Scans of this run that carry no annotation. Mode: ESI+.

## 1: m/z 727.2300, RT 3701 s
337.2885, int 7
364.4195, int 93
365.4001, int 22
388.4224, int 32
390.4151, int 56
419.3012, int 4
585.8073, int 7
586.7368, int 5
594.7998, int 3
595.8285, int 27
596.7819, int 41
604.7152, int 6
608.9133, int 4
609.9360, int 10
615.8531, int 7
625.7350, int 3
627.6850, int 100
628.7322, int 42
629.9342, int 5
664.3138, int 6
667.7063, int 6
668.7216, int 8
669.8853, int 8
670.8268, int 25
671.8154, int 13
683.7115, int 8
708.8484, int 44
709.8402, int 64

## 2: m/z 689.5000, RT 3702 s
149.0447, int 11
151.0415, int 6
221.0837, int 6
222.0847, int 6
223.0799, int 7
225.0432, int 8
226.0432, int 5
227.0389, int 8
241.0912, int 4
287.0064, int 6
343.0148, int 9
344.0153, int 9
345.0135, int 4
357.0673, int 9
358.0676, int 10
359.0603, int 6
360.0297, int 9
361.0256, int 21
362.0259, int 23
363.0237, int 14
364.0242, int 7
387.2082, int 19
432.0875, int 6
443.2706, int 20
465.2545, int 9
521.3172, int 75
577.3798, int 100
633.4427, int 43

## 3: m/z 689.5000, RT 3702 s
358.1974, int 2
430.2825, int 3
431.2831, int 8
432.2670, int 16
433.2585, int 11
434.2455, int 11
577.5630, int 2
633.6443, int 100
634.6491, int 3
671.9464, int 3

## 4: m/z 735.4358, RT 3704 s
184.1555, int 87
185.0298, int 13
322.1666, int 27
365.4397, int 3
380.3645, int 5
467.2567, int 4
495.5567, int 5
549.8320, int 4
591.8638, int 9
592.8552, int 15
593.8151, int 100
594.8270, int 22
615.7701, int 12
617.8531, int 6
633.6517, int 4
634.8160, int 3
637.7889, int 19
676.9126, int 4
677.9139, int 3
678.7030, int 4
679.8140, int 5
689.6848, int 78
690.7518, int 50
698.9528, int 4
699.9365, int 3
716.9392, int 23
718.3702, int 72
719.1145, int 4

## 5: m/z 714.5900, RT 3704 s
283.3464, int 36
309.3141, int 41
352.6657, int 8
431.3250, int 8
476.7314, int 8
523.7274, int 9
541.8322, int 8
551.7463, int 9
569.7499, int 12
573.9153, int 20
582.6931, int 7
583.7588, int 9
596.8370, int 91
597.9164, int 63
611.8914, int 8
627.7402, int 29
653.9475, int 10
654.8560, int 11
656.8099, int 8
657.8180, int 10
658.7969, int 9
669.8613, int 17
671.0544, int 10
677.9843, int 69
678.9385, int 24
695.8878, int 79
696.9386, int 100
697.8661, int 27

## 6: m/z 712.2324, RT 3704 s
264.2676, int 2
266.2841, int 19
294.3153, int 100
323.3304, int 2
324.3353, int 3
342.3729, int 9
352.3933, int 7
370.4034, int 6
599.4221, int 3
609.5479, int 3
655.4843, int 2
676.6942, int 2
694.7105, int 3

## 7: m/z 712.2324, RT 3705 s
429.3768, int 11
482.7822, int 6
522.8627, int 11
540.9974, int 6
566.9286, int 12
568.9164, int 11
580.9424, int 39
581.8191, int 6
591.8200, int 6
594.8710, int 43
596.7246, int 6
609.8962, int 16
610.8738, int 19
613.8478, int 6
623.1080, int 7
624.8942, int 7
652.8857, int 8
653.9867, int 8
655.6788, int 51
656.7069, int 22
665.8574, int 8
666.9188, int 18
667.8578, int 16
675.9642, int 8
676.9791, int 83
693.9473, int 100
694.9496, int 81
695.8010, int 5

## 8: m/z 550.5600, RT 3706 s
123.1392, int 5
137.0970, int 5
465.7756, int 3
492.8303, int 8
493.8324, int 4
494.7794, int 18
495.5161, int 11
504.8257, int 7
514.9698, int 4
515.7585, int 7
518.8094, int 10
520.7210, int 5
522.8096, int 4
531.8027, int 7
532.8262, int 45
533.7300, int 100
534.7700, int 4

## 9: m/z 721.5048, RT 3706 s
184.0950, int 81
185.1998, int 5
365.4481, int 100
366.4243, int 33
392.4680, int 3
579.7202, int 6
580.6793, int 8
591.5743, int 18
592.6998, int 8
609.7192, int 2
657.8451, int 4
660.9344, int 3
661.8264, int 3
663.7848, int 6
664.7678, int 5
665.7468, int 6
675.8348, int 16
676.9568, int 8
685.9717, int 4
688.9244, int 2
689.8862, int 2
702.8508, int 30
703.8728, int 32
704.8740, int 9

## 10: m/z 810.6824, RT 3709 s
95.0857, int 3
109.1014, int 3
120.9660, int 2
124.9998, int 5
146.9816, int 58
184.0732, int 100
207.9979, int 7
252.2681, int 5
264.2684, int 18
587.5938, int 5
605.5472, int 6
626.5829, int 11
627.5878, int 87
751.5809, int 9

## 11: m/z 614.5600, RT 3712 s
395.6547, int 2
409.6835, int 6
426.6954, int 16
437.7526, int 2
440.7192, int 3
441.6607, int 7
468.7681, int 5
469.6580, int 17
470.6868, int 3
482.8164, int 3
483.7333, int 10
497.7477, int 3
511.7988, int 3
567.8149, int 2
577.7823, int 3
578.8823, int 4
579.8595, int 23
580.8770, int 6
595.8342, int 100
596.8085, int 59
597.7938, int 15

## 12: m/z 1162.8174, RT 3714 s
515.4795, int 9
516.4326, int 7
536.4269, int 10
630.8099, int 8
646.8436, int 11
657.8173, int 49
659.0087, int 18
674.7566, int 17
676.0249, int 57
676.9548, int 100
717.0162, int 6
837.9288, int 19
838.9584, int 8
872.2498, int 11
879.8650, int 8
910.1710, int 14
929.1464, int 6
938.0200, int 13
979.3171, int 6
1000.7729, int 33
1001.6367, int 18
1010.1776, int 13
1050.1044, int 22
1051.1802, int 32
1074.9987, int 14
1103.2812, int 16
1105.3690, int 10
1145.3538, int 39

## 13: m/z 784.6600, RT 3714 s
184.0729, int 100
207.9976, int 3
309.2777, int 3
365.3062, int 2
390.2762, int 2
391.2787, int 4
392.2827, int 3
393.3355, int 13
394.3387, int 26
395.3420, int 18

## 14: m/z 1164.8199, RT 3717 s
416.1762, int 14
508.5014, int 20
551.5862, int 18
557.9608, int 24
559.7406, int 16
564.5380, int 17
570.2838, int 23
576.7810, int 21
582.4628, int 20
590.3604, int 18
603.8615, int 20
605.6812, int 25
658.6757, int 19
660.1960, int 13
662.4426, int 12
676.2332, int 16
678.9390, int 14
749.8263, int 14
782.5154, int 15
845.0317, int 14
1025.2411, int 28
1026.1757, int 43
1053.3096, int 53
1107.0106, int 47
1109.1400, int 16
1130.2527, int 25
1147.2218, int 100
1147.9894, int 34

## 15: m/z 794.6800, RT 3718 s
95.0857, int 3
184.0730, int 2
252.2681, int 14
253.2715, int 14
254.2746, int 2
264.2683, int 100
265.2717, int 97
266.2747, int 25
282.2791, int 11
283.2821, int 13
284.2846, int 4
292.2993, int 2
616.6303, int 3

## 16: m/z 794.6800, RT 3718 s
601.8549, int 2
602.8651, int 5
612.8351, int 17
613.8569, int 43
614.8436, int 100
615.8665, int 7
616.8549, int 14
630.8483, int 4
631.8853, int 12
632.8159, int 28
735.7557, int 5
751.8500, int 3
776.8525, int 4

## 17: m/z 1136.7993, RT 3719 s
434.4155, int 4
533.6457, int 12
560.2614, int 8
562.4700, int 4
613.9230, int 7
620.0861, int 5
620.8248, int 10
630.9231, int 31
631.8898, int 40
632.9246, int 54
633.9469, int 19
634.9346, int 7
648.9089, int 48
649.9333, int 73
650.8511, int 100
774.8657, int 4
793.0264, int 4
812.0314, int 10
812.9614, int 16
974.2736, int 9
975.0306, int 45
1025.1877, int 4
1051.8243, int 6
1077.2096, int 8
1101.2148, int 6
1105.5994, int 5
1119.2435, int 16
1120.4114, int 5

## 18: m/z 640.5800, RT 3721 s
454.7245, int 3
482.6696, int 3
510.7511, int 4
524.8261, int 2
538.8192, int 2
580.9216, int 4
582.8358, int 2
583.6963, int 3
584.6691, int 10
604.9218, int 3
605.8587, int 11
621.9267, int 35
622.8731, int 100
623.8004, int 19

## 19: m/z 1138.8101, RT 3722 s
436.4615, int 16
487.5416, int 19
517.4445, int 16
533.5531, int 16
534.5333, int 18
535.5967, int 19
536.4924, int 23
552.6179, int 48
556.4098, int 24
583.6884, int 19
633.8954, int 21
651.8828, int 39
652.7135, int 34
775.0444, int 16
827.9498, int 16
951.2961, int 15
971.1272, int 17
1000.0797, int 15
1004.9261, int 18
1009.1429, int 23
1026.2429, int 16
1027.2522, int 34
1040.0183, int 19
1087.4181, int 29
1103.1600, int 47
1107.1824, int 22
1121.5243, int 100
1122.5082, int 25

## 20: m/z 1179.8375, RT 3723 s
259.2695, int 15
345.7487, int 12
479.4337, int 12
550.7439, int 28
554.4634, int 17
582.6352, int 17
585.4493, int 13
587.6965, int 15
604.5718, int 19
606.8032, int 16
622.6766, int 13
632.7690, int 20
694.9839, int 13
734.7556, int 13
805.4037, int 16
806.8026, int 31
853.0280, int 15
858.3229, int 12
953.0696, int 12
956.2271, int 27
1067.5123, int 16
1069.3705, int 59
1093.5214, int 26
1121.5060, int 31
1145.2222, int 22
1149.3936, int 15
1163.4135, int 100
1171.9292, int 16

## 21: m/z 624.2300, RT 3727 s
97.1016, int 2
109.1013, int 2
149.0446, int 39
167.0551, int 15
209.0114, int 2
221.0839, int 100
225.0426, int 72
227.0219, int 5
239.0944, int 67
281.0505, int 17
295.1028, int 64
296.3311, int 3
299.0616, int 36
313.1141, int 10
340.2912, int 2
355.0701, int 10
359.0269, int 3
369.1216, int 27
429.0848, int 2
605.6426, int 34
606.6503, int 6

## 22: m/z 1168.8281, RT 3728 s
532.7534, int 8
556.6886, int 8
564.6547, int 9
566.7138, int 19
580.5505, int 9
582.7051, int 19
584.5236, int 10
601.7163, int 11
608.6870, int 9
609.7879, int 10
611.9109, int 10
640.9559, int 8
659.0938, int 9
682.8713, int 36
806.6254, int 13
845.0930, int 30
926.5421, int 9
971.7930, int 10
1006.9718, int 29
1037.2019, int 10
1056.4974, int 11
1088.4650, int 100
1095.3573, int 17
1110.0957, int 10
1111.3701, int 22
1119.2876, int 9
1151.2812, int 53
1154.3217, int 21

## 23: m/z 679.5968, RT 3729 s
566.5950, int 3
567.6622, int 6
619.9039, int 9
621.9969, int 5
622.7319, int 18
623.6546, int 100
624.5206, int 3
660.9978, int 9
661.8834, int 20
662.8097, int 6

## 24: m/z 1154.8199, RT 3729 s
295.0280, int 9
499.6903, int 11
552.5461, int 8
555.7094, int 15
556.5428, int 15
566.8488, int 18
567.6720, int 8
576.9185, int 12
580.7283, int 13
596.7115, int 9
597.7664, int 8
630.8907, int 27
667.9393, int 11
668.9060, int 20
731.1797, int 11
740.9343, int 9
796.8522, int 10
888.9548, int 12
891.0045, int 10
958.8716, int 10
967.2721, int 9
968.2062, int 12
1043.4019, int 27
1067.1056, int 15
1095.2119, int 13
1123.2446, int 19
1137.2233, int 100
1138.1840, int 12

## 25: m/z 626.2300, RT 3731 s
149.0447, int 67
150.0437, int 8
151.0412, int 12
167.0552, int 24
169.0513, int 7
221.0837, int 100
222.0846, int 26
223.0802, int 42
225.0424, int 87
226.0427, int 24
227.0385, int 36
239.0943, int 56
240.0952, int 15
241.0911, int 25
281.0508, int 16
282.0518, int 6
283.0474, int 14
295.1021, int 28
296.1024, int 9
297.0999, int 19
299.0616, int 28
300.0611, int 10
301.0577, int 23
313.1147, int 4
315.1086, int 5
357.0671, int 8
369.1205, int 5
371.1207, int 5

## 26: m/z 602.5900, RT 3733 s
265.2517, int 5
572.7767, int 15
584.8134, int 100
585.8625, int 2

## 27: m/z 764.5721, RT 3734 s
184.2038, int 65
491.5736, int 64
493.6559, int 6
575.7261, int 23
577.8643, int 12
579.7737, int 58
617.9048, int 7
623.8440, int 7
639.8859, int 8
640.8552, int 7
665.8954, int 6
666.9944, int 11
677.7931, int 11
703.7330, int 6
705.0435, int 9
706.9459, int 10
707.7806, int 7
708.7443, int 19
718.9641, int 8
719.9547, int 7
721.9417, int 6
728.9617, int 6
730.0607, int 12
731.9829, int 12
732.9210, int 8
746.0098, int 45
746.9629, int 100
747.9603, int 29

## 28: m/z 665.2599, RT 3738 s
406.6554, int 2
551.3720, int 2
552.6119, int 10
553.6636, int 5
606.9697, int 5
607.8507, int 12
608.6553, int 100
609.6488, int 55
617.0609, int 4
617.8889, int 49
618.9059, int 12
619.8558, int 2
628.8810, int 7
629.8667, int 7
630.8835, int 2
646.9006, int 57
647.8929, int 35
648.8605, int 3

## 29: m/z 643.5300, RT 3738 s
361.4187, int 19
452.6805, int 7
465.7850, int 6
466.7208, int 10
482.6989, int 7
483.7930, int 9
484.7230, int 11
496.7946, int 6
497.8141, int 14
498.7336, int 19
511.7757, int 9
512.7396, int 17
525.7646, int 8
526.7555, int 18
540.7963, int 8
585.8906, int 5
586.7273, int 5
587.6417, int 10
624.8957, int 100
625.8663, int 45

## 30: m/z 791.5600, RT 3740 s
184.1392, int 43
185.2056, int 11
186.0883, int 4
605.8328, int 9
606.7582, int 100
607.7481, int 3
773.8917, int 9

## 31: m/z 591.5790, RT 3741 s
95.0856, int 4
97.1012, int 3
109.1011, int 4
123.1168, int 3
479.3999, int 2
535.4633, int 100

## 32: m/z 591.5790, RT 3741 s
535.6559, int 100
545.7327, int 3
572.7307, int 2
573.7442, int 19
574.7769, int 2

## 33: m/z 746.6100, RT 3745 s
184.1335, int 33
605.7841, int 100
727.9915, int 4
728.9467, int 10

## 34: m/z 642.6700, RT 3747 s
264.2681, int 15
296.3309, int 66
297.3344, int 100
298.3372, int 37
299.3182, int 18
300.3221, int 24
437.4910, int 12
451.5070, int 14
452.5112, int 12
465.5219, int 13
466.5269, int 16
469.4802, int 50
470.4837, int 61
482.4879, int 14
483.4967, int 70
484.4994, int 83
497.5115, int 56
498.5146, int 78
511.5267, int 53
512.5303, int 72
525.5425, int 44
526.5466, int 73
539.5580, int 39
540.5615, int 68
553.5763, int 17
554.5766, int 36
623.6526, int 24
624.6553, int 94

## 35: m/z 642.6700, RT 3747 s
423.6548, int 6
437.7164, int 5
451.6965, int 6
452.7342, int 5
465.7526, int 8
466.7854, int 6
468.6850, int 7
469.6756, int 16
479.7619, int 5
482.7313, int 8
483.7047, int 20
484.7046, int 12
496.7308, int 8
497.7258, int 20
498.7040, int 14
510.7903, int 6
511.7382, int 19
512.7368, int 13
524.7697, int 6
525.7361, int 18
526.7468, int 14
539.7692, int 14
540.7573, int 11
553.7864, int 6
554.7912, int 9
586.6381, int 15
623.9048, int 94
624.8792, int 100

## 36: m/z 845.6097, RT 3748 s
124.9999, int 6
146.9814, int 5
184.0732, int 100
185.0769, int 20
186.0776, int 14

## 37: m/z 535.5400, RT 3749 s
123.1402, int 4
137.1513, int 4
149.1637, int 3
205.2272, int 2
366.6627, int 4
380.6529, int 2
394.6898, int 3
408.6972, int 4
409.6862, int 3
422.7672, int 3
437.6696, int 3
450.6847, int 3
451.6814, int 3
459.7445, int 4
461.6815, int 3
464.8382, int 2
475.7849, int 4
477.6921, int 5
478.7468, int 4
479.6516, int 11
488.7746, int 2
489.7858, int 3
493.7940, int 4
499.7491, int 19
503.7412, int 4
516.7852, int 24
517.7421, int 100
518.7612, int 6

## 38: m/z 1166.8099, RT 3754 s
416.4529, int 23
466.6931, int 25
538.5352, int 15
553.0048, int 19
556.7235, int 26
559.1333, int 16
564.5508, int 29
580.5859, int 19
582.6492, int 42
603.9131, int 25
680.8019, int 91
746.9644, int 17
764.6377, int 30
825.1595, int 18
830.1403, int 15
918.6356, int 32
928.0642, int 15
1005.0792, int 23
1021.0325, int 15
1053.6718, int 17
1055.2406, int 100
1066.0591, int 17
1107.6936, int 25
1108.3561, int 18
1120.9257, int 17
1123.1714, int 24
1135.2164, int 17
1149.4373, int 95

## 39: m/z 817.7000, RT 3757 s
184.1271, int 100
185.0556, int 24
186.2028, int 5
632.8081, int 4
799.1295, int 2
799.9482, int 11

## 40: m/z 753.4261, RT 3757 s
391.4217, int 30
392.4519, int 6
414.5104, int 5
473.6618, int 9
611.8032, int 6
612.7961, int 7
622.9095, int 5
628.7974, int 100
629.8929, int 59
640.8806, int 5
654.9784, int 9
655.8453, int 8
693.3159, int 8
694.3879, int 6
695.1323, int 6
695.9934, int 11
696.7977, int 54
697.7478, int 67
708.8933, int 5
709.7239, int 64
710.7886, int 44
717.7305, int 5
721.0122, int 7
721.8666, int 6
723.7983, int 5
734.9191, int 45
735.8932, int 83
736.8700, int 6

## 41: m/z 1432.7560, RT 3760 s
400.0926, int 23
490.7310, int 49
530.3777, int 22
588.6382, int 100
629.2484, int 38
725.8340, int 39
749.0656, int 34
760.8401, int 29
791.7816, int 48
805.5438, int 69
821.0204, int 40
828.5767, int 37
850.8766, int 39
858.5973, int 41
971.1063, int 22
1028.4401, int 34
1067.0352, int 76
1083.4535, int 53
1111.2574, int 26
1141.4066, int 32
1146.5471, int 24
1154.6221, int 38
1232.1639, int 30
1340.4839, int 92
1367.0305, int 89
1375.0643, int 58
1400.5679, int 64
1404.3132, int 22

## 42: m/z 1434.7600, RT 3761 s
586.6873, int 51
696.9154, int 36
706.9114, int 46
794.8214, int 62
829.0607, int 43
834.8591, int 40
943.9227, int 30
947.7261, int 43
951.1406, int 66
955.1292, int 33
997.1899, int 68
1053.1425, int 32
1070.0195, int 66
1080.1357, int 51
1090.0350, int 56
1097.0232, int 76
1124.2972, int 86
1144.3188, int 88
1171.0480, int 42
1183.7700, int 36
1235.5748, int 36
1250.3726, int 31
1251.7915, int 65
1353.9937, int 35
1374.3467, int 100
1377.1232, int 32
1414.2117, int 86
1416.4230, int 61

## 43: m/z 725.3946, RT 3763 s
340.1240, int 28
340.7755, int 3
352.1013, int 7
669.8615, int 2
705.8883, int 2
706.7039, int 2
707.3921, int 7
708.4849, int 100

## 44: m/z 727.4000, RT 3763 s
340.1713, int 19
341.1075, int 5
342.1246, int 10
343.3919, int 3
351.3909, int 83
390.4631, int 3
670.7239, int 10
671.7651, int 5
708.2325, int 3
708.8831, int 8
709.8032, int 28
710.6034, int 100

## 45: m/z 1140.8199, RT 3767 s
325.4003, int 14
504.4456, int 14
509.5881, int 13
540.6692, int 9
554.6235, int 14
556.7945, int 12
562.8790, int 9
564.4458, int 12
565.7141, int 11
583.6129, int 14
653.7845, int 15
654.9760, int 26
676.0096, int 11
859.0479, int 14
938.4878, int 11
949.6384, int 16
957.8192, int 11
1028.3690, int 17
1028.9945, int 10
1039.0752, int 16
1048.0051, int 9
1053.3960, int 17
1055.7358, int 12
1085.1643, int 11
1096.9955, int 9
1105.2460, int 14
1109.4506, int 10
1123.1641, int 100

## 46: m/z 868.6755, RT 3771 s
184.1239, int 100
184.8730, int 3
208.0629, int 3
504.5423, int 2
604.7550, int 3
643.8428, int 3
661.9241, int 6
683.8428, int 53
756.9446, int 4
770.8745, int 4
781.9048, int 9
807.8645, int 3
808.8859, int 6
809.9097, int 5
810.9653, int 3
850.0709, int 6
851.0378, int 15
851.8558, int 2

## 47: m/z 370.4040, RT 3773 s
80.0402, int 14
121.0402, int 15
183.9532, int 9
195.1225, int 14
198.7908, int 100
217.1700, int 14
226.1827, int 26
240.2774, int 48
242.7511, int 41
244.2706, int 11
267.7901, int 19
269.2709, int 20
273.3067, int 23
281.3524, int 22
282.7188, int 44
287.0769, int 30
287.6968, int 14
295.0216, int 72
300.9358, int 24
310.3242, int 47
314.7103, int 79
323.6509, int 12
327.0955, int 42
328.3763, int 54
329.2708, int 66
335.6594, int 51
337.0331, int 9
354.2528, int 42

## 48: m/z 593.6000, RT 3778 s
239.2770, int 5
257.2075, int 4
521.6892, int 3
523.6724, int 3
535.6946, int 4
536.7045, int 15
537.6579, int 26
548.8425, int 2
557.8297, int 5
560.8870, int 2
564.8778, int 2
565.8075, int 10
574.7958, int 9
575.7949, int 46
576.8115, int 100
577.7238, int 4

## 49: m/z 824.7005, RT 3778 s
124.9997, int 3
146.9816, int 6
184.0731, int 100
640.5989, int 6
641.6025, int 41
765.5955, int 17

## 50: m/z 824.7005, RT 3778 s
184.1873, int 10
641.8839, int 3
683.8699, int 17
764.8684, int 16
765.8846, int 100
766.9691, int 2
781.8591, int 2
806.9908, int 8

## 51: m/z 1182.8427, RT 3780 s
498.3268, int 15
540.5070, int 26
548.6313, int 17
569.6768, int 14
582.4919, int 14
596.6627, int 13
598.6202, int 36
605.6814, int 11
608.6335, int 12
623.6622, int 19
632.7385, int 13
667.6888, int 14
682.7407, int 12
697.2037, int 100
745.7985, int 11
747.8104, int 14
781.0896, int 15
841.1696, int 16
842.0310, int 16
846.9403, int 15
849.7874, int 13
914.5708, int 18
1001.2582, int 17
1021.1469, int 50
1044.2938, int 27
1138.5503, int 12
1151.2655, int 17
1165.3577, int 35

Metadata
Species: Homo sapiens
MS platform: LTQ Orbitrap Velos
Preparation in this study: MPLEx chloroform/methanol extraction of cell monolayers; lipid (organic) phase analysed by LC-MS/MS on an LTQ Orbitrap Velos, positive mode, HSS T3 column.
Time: 12 h
Method: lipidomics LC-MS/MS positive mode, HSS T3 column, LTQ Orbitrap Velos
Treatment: mock infection
Material: primary human airway epithelial cells
Data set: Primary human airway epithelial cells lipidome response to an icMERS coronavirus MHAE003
